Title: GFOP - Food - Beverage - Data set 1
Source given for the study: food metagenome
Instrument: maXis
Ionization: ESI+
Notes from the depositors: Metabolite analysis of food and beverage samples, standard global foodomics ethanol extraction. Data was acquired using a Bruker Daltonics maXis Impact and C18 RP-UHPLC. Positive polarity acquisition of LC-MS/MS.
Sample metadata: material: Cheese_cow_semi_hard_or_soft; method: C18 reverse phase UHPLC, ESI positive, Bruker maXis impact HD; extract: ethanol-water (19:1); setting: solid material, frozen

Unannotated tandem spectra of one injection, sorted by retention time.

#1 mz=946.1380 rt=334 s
(86.1000;19)
(120.0839;73)
(136.0791;34)
(169.1369;24)
(183.1551;18)
(187.1492;100)
(211.1513;18)
(215.1436;31)
(226.1245;17)
(231.1766;23)

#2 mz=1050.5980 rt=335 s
(86.0993;23)
(120.0835;52)
(136.0792;34)
(187.1485;100)
(215.1443;36)
(231.1741;34)
(296.1697;18)
(395.2381;19)
(441.3145;23)
(730.9634;20)

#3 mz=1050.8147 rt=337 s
(86.0992;31)
(120.0843;80)
(136.0795;40)
(187.1488;100)
(215.1444;37)
(231.1740;27)
(258.1146;24)
(278.1571;23)
(395.2374;22)
(441.3174;22)

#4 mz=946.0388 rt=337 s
(86.0984;15)
(120.0834;54)
(136.0790;32)
(169.1368;18)
(187.1481;100)
(215.1447;21)
(231.1753;16)
(278.1555;16)
(296.1675;23)
(395.2362;21)

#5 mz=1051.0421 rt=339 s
(120.0840;51)
(136.0791;62)
(169.1393;36)
(187.1492;100)
(215.1451;37)
(231.1761;31)
(278.1555;27)
(395.2376;30)
(526.2776;25)
(730.9682;27)

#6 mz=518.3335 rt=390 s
(104.1095;18)
(125.0024;5)
(184.0768;100)
(185.0774;7)
(258.1162;4)
(518.3337;17)

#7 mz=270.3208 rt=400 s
(156.1749;3)
(158.1943;35)
(159.1978;4)
(270.3207;100)

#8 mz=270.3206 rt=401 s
(156.1757;4)
(158.1935;45)
(159.1968;3)
(270.3203;100)

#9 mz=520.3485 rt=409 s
(86.0984;5)
(104.1086;16)
(125.0022;7)
(184.0773;100)
(337.2797;4)
(502.3397;5)
(520.3461;30)

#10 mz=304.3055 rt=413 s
(91.0565;72)
(92.0602;8)
(212.2419;100)
(213.2437;8)
(304.3056;85)

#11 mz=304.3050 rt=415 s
(91.0570;84)
(92.0600;5)
(149.0170;4)
(212.2416;100)
(213.2439;10)
(304.3062;84)

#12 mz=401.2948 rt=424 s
(133.0663;11)
(401.2932;100)

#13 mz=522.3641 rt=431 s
(104.1097;13)
(125.0007;7)
(184.0769;100)
(522.3640;30)

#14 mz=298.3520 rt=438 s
(156.1797;1)
(158.1937;13)
(159.1946;1)
(184.2093;2)
(186.2250;13)
(187.2272;2)
(298.3522;100)

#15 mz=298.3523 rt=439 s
(156.1772;2)
(158.1937;14)
(159.1969;1)
(184.2104;2)
(186.2249;12)
(187.2284;2)
(298.3515;100)

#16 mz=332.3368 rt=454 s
(91.0568;54)
(149.0612;8)
(240.2728;100)
(241.2777;13)
(332.3363;74)

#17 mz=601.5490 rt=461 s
(139.1143;12)
(149.1352;11)
(153.1301;12)
(167.1467;10)
(181.1622;10)
(247.2461;47)
(265.2572;71)
(266.2598;14)
(283.2676;100)
(284.2708;21)

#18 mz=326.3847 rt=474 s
(184.2071;3)
(186.2260;14)
(326.3825;100)

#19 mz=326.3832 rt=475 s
(149.0160;1)
(184.2084;2)
(186.1872;1)
(186.2254;17)
(187.2296;3)
(326.3833;100)

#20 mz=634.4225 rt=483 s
(109.1045;16)
(155.1076;8)
(229.1499;4)
(265.2608;7)
(308.2972;6)
(493.3964;100)
(494.3993;38)
(495.3937;5)
(616.4025;5)

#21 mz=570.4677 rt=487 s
(89.0607;29)
(133.0885;100)
(134.0921;9)
(177.1133;38)
(239.1505;7)
(371.2319;51)
(372.2382;10)

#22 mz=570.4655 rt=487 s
(89.0610;64)
(133.0885;100)
(134.0910;10)
(177.1148;45)
(327.2096;8)
(371.2337;80)
(372.2413;14)
(570.4620;12)

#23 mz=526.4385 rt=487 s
(89.0620;51)
(133.0878;100)
(177.1145;36)
(178.1201;9)
(221.1416;9)
(239.1559;12)
(327.2050;56)
(328.2053;9)

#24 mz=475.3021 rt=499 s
(251.0501;81)
(252.0546;6)
(307.1144;100)
(308.1199;19)
(363.1772;90)
(364.1861;20)
(419.2454;4)

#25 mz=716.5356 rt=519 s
(282.2797;5)
(306.2835;100)
(307.2881;25)
(308.2956;5)
(313.2755;7)
(577.5257;27)
(578.5316;7)
(713.4489;5)
(714.4576;6)

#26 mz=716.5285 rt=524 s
(184.0762;6)
(282.2779;4)
(306.2829;100)
(307.2849;29)
(308.2920;4)
(577.5266;16)
(578.5289;7)

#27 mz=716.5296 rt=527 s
(282.2825;5)
(306.2829;100)
(307.2853;18)
(313.2770;5)
(577.5270;17)
(578.5304;4)

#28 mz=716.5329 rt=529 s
(306.2826;100)
(307.2857;20)
(577.5224;20)
(578.5308;9)

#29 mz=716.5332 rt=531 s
(282.2849;5)
(306.2829;100)
(307.2856;21)
(308.2927;4)
(313.2777;5)
(577.5209;15)
(578.5267;10)

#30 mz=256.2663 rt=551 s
(70.0669;5)
(83.0869;6)
(84.0832;16)
(98.0944;5)
(238.2557;16)
(256.2662;100)

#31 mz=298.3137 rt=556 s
(97.1055;3)
(256.2654;10)
(280.2971;4)
(298.3142;100)

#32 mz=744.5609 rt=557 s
(265.2536;6)
(306.2835;59)
(307.2851;15)
(308.2977;77)
(309.3044;16)
(313.2722;5)
(337.2830;6)
(339.2900;9)
(603.5400;100)
(604.5449;42)

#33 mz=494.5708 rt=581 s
(492.5510;7)
(494.5697;100)

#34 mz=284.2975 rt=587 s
(83.0884;5)
(84.0821;11)
(116.9722;3)
(145.0154;3)
(201.0459;4)
(228.9021;2)
(230.8761;3)
(266.2877;17)
(267.2934;5)
(284.2975;100)

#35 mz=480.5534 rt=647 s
(478.5328;5)
(480.5513;100)

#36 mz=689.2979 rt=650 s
(190.9035;4)
(271.1933;6)
(299.2233;4)
(321.2071;4)
(327.2581;4)
(411.3484;12)
(433.3326;6)
(521.3828;100)
(522.3867;45)
(523.3885;7)

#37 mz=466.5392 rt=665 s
(154.0869;3)
(242.2875;4)
(466.5385;100)

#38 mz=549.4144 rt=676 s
(271.1919;13)
(293.1846;5)
(299.2274;12)
(321.2073;5)
(355.2863;10)
(411.3521;11)
(412.3522;6)
(439.3834;7)
(547.3852;5)
(549.4171;100)

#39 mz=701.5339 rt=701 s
(293.2085;11)
(319.2249;3)
(383.3211;3)
(409.3405;2)
(419.2769;6)
(420.2886;3)
(585.4510;3)
(613.4861;8)
(699.5155;6)
(701.5389;100)

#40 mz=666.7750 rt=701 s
(663.5169;8)
(666.7694;100)

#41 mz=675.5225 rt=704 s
(293.2126;8)
(321.2441;9)
(355.2929;4)
(383.3198;6)
(419.2839;4)
(447.3116;4)
(587.4614;6)
(588.4728;3)
(589.4783;4)
(675.5226;100)

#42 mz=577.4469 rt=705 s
(99.0825;4)
(299.2210;10)
(327.2565;9)
(349.2399;4)
(383.3185;5)
(411.3544;6)
(433.3351;4)
(439.3819;18)
(461.3610;12)
(577.4490;100)

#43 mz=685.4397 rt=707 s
(135.0016;1)
(685.4395;100)

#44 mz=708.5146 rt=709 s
(439.2151;12)
(495.2691;74)
(496.2753;22)
(551.3318;77)
(552.3355;32)
(577.4427;27)
(607.3913;100)
(608.3997;49)
(663.4587;68)
(664.4564;40)

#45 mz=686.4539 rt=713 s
(132.9906;5)
(135.0033;8)
(629.4747;5)
(670.7872;8)
(671.1223;8)
(683.4478;8)
(686.4510;100)

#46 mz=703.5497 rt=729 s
(99.0814;4)
(293.2088;8)
(321.2375;4)
(411.3607;4)
(447.3073;8)
(568.3810;5)
(690.1259;6)
(701.5303;6)
(703.5518;100)

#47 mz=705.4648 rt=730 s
(293.2116;5)
(321.2408;7)
(447.3124;7)
(615.4960;7)
(703.5518;100)
(705.4697;25)

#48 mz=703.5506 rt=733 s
(293.2077;6)
(321.2399;12)
(383.3110;5)
(411.3470;4)
(447.3098;12)
(615.5137;3)
(690.1317;3)
(703.5495;100)

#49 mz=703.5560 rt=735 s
(293.2129;12)
(321.2400;13)
(447.3113;4)
(587.4720;4)
(589.4768;5)
(615.4962;6)
(703.5500;100)
